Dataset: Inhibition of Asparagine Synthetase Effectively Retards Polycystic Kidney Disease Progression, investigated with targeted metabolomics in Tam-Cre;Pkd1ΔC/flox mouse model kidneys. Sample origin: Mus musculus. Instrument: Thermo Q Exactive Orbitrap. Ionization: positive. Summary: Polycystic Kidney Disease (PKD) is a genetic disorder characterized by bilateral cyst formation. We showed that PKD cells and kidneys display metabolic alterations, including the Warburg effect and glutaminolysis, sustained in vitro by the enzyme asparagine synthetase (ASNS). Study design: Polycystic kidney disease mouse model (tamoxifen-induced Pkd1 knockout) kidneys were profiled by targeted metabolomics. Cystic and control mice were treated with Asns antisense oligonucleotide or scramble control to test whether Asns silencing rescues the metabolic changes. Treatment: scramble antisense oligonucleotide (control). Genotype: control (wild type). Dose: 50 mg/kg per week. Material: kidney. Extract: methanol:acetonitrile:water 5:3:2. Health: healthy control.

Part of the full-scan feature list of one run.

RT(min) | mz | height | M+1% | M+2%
3.79 | 182.022 | 4.8e5 | - | -
3.79 | 206.020 | 4.7e5 | - | -
3.79 | 286.892 | 4.4e5 | - | -
3.79 | 142.984 | 4.3e5 | - | -
3.79 | 157.988 | 3.9e5 | - | -
3.79 | 271.895 | 3.9e5 | - | -
3.79 | 123.040 | 3.8e5 | - | -
3.79 | 407.824 | 3.6e5 | - | -
3.79 | 106.520 | 3.6e5 | - | -
3.79 | 176.492 | 3.4e5 | - | -
3.79 | 70.991 | 3.2e5 | - | -
3.79 | 145.980 | 3.2e5 | - | -
3.79 | 158.972 | 2.9e5 | - | -
3.79 | 246.863 | 2.9e5 | - | -
3.79 | 130.035 | 2.8e5 | - | -
3.79 | 331.914 | 2.7e5 | - | -
3.79 | 407.258 | 2.7e5 | - | -
3.79 | 147.952 | 2.5e5 | - | -
3.79 | 144.988 | 2.3e5 | - | -
3.79 | 740.523 | 2.1e5 | - | -
3.79 | 341.924 | 2.0e5 | - | -
3.79 | 119.528 | 1.7e6 | - | -
3.79 | 400.764 | 1.6e6 | 48 | -
3.79 | 133.530 | 1.6e6 | - | -
3.79 | 120.026 | 1.3e6 | - | -
3.79 | 140.962 | 1.3e6 | - | -
3.79 | 133.033 | 1.2e6 | - | -
3.79 | 149.988 | 1.1e6 | - | -
3.79 | 91.009 | 1.1e6 | - | -
3.79 | 305.899 | 1.1e6 | - | -
3.79 | 184.485 | 1.1e6 | - | -
3.79 | 100.011 | 1.0e6 | - | -
3.79 | 101.012 | 9.8e5 | - | -
3.79 | 94.546 | 9.1e5 | - | -
3.79 | 478.330 | 8.5e5 | - | -
3.79 | 151.035 | 8.4e5 | - | -
3.79 | 332.911 | 8.4e5 | - | -
3.79 | 120.526 | 8.2e5 | - | -
3.79 | 119.514 | 8.0e5 | - | -
3.79 | 200.000 | 7.6e5 | - | -
3.79 | 101.010 | 7.4e5 | - | -
3.79 | 131.035 | 7.2e5 | - | -
3.79 | 112.967 | 7.0e5 | - | -
3.79 | 78.999 | 6.7e5 | - | -
3.79 | 401.762 | 6.0e5 | 47 | -
3.79 | 73.532 | 5.9e5 | - | -
3.79 | 95.044 | 5.7e5 | - | -
3.79 | 133.031 | 4.7e5 | - | -
3.79 | 102.509 | 4.3e5 | - | -
3.79 | 425.756 | 4.1e5 | - | -
3.79 | 327.919 | 3.8e5 | - | -
3.79 | 432.266 | 3.8e5 | - | -
3.79 | 506.360 | 3.2e5 | - | -
3.79 | 413.780 | 3.2e5 | - | -
3.79 | 114.558 | 3.1e5 | - | -
3.79 | 83.038 | 3.0e5 | - | -
3.79 | 84.081 | 3.0e5 | - | -
3.79 | 506.730 | 2.8e5 | - | -
3.79 | 114.526 | 2.2e5 | - | -
3.79 | 153.959 | 2.1e5 | - | -
3.79 | 100.957 | 1.9e5 | - | -
3.79 | 137.964 | 1.5e5 | - | -
3.79 | 138.995 | 1.8e6 | - | -
3.79 | 420.764 | 1.8e6 | 44 | -
3.79 | 419.757 | 1.6e6 | 40 | -
3.79 | 99.012 | 1.4e6 | - | -
3.79 | 167.013 | 1.3e6 | - | -
3.79 | 431.756 | 1.3e6 | 53 | -
3.79 | 408.258 | 1.2e6 | - | -
3.79 | 153.993 | 9.2e5 | - | -
3.79 | 444.764 | 9.0e5 | 63 | -
3.79 | 437.268 | 8.6e5 | - | -
3.79 | 131.022 | 7.2e5 | - | -
3.79 | 175.492 | 7.2e5 | - | -
3.79 | 213.946 | 6.9e5 | - | -
3.79 | 491.713 | 6.2e5 | - | -
3.79 | 132.033 | 6.1e5 | - | -
3.79 | 119.515 | 5.8e5 | - | -
3.79 | 313.929 | 5.3e5 | - | -
3.79 | 732.554 | 5.2e5 | - | -
3.79 | 423.261 | 5.0e5 | - | -
3.79 | 129.536 | 5.0e5 | - | -
3.79 | 157.974 | 4.9e5 | - | -
3.79 | 92.005 | 4.9e5 | - | -
3.79 | 154.979 | 4.5e5 | - | -
3.79 | 92.006 | 4.5e5 | - | -
3.79 | 435.774 | 4.0e5 | - | -
3.79 | 133.975 | 4.0e5 | - | -
3.79 | 208.015 | 3.7e5 | - | -
3.79 | 417.750 | 3.3e5 | - | -
3.79 | 410.751 | 3.2e5 | - | -
3.79 | 408.716 | 3.2e5 | - | -
3.79 | 401.727 | 3.1e5 | - | -
3.79 | 435.759 | 3.0e5 | - | -
3.79 | 155.987 | 2.9e5 | - | -
3.79 | 290.913 | 2.8e5 | - | -
3.79 | 210.013 | 2.8e5 | - | -
3.79 | 706.538 | 2.7e5 | - | -
3.79 | 414.763 | 2.0e5 | - | -
3.79 | 168.976 | 1.9e5 | - | -
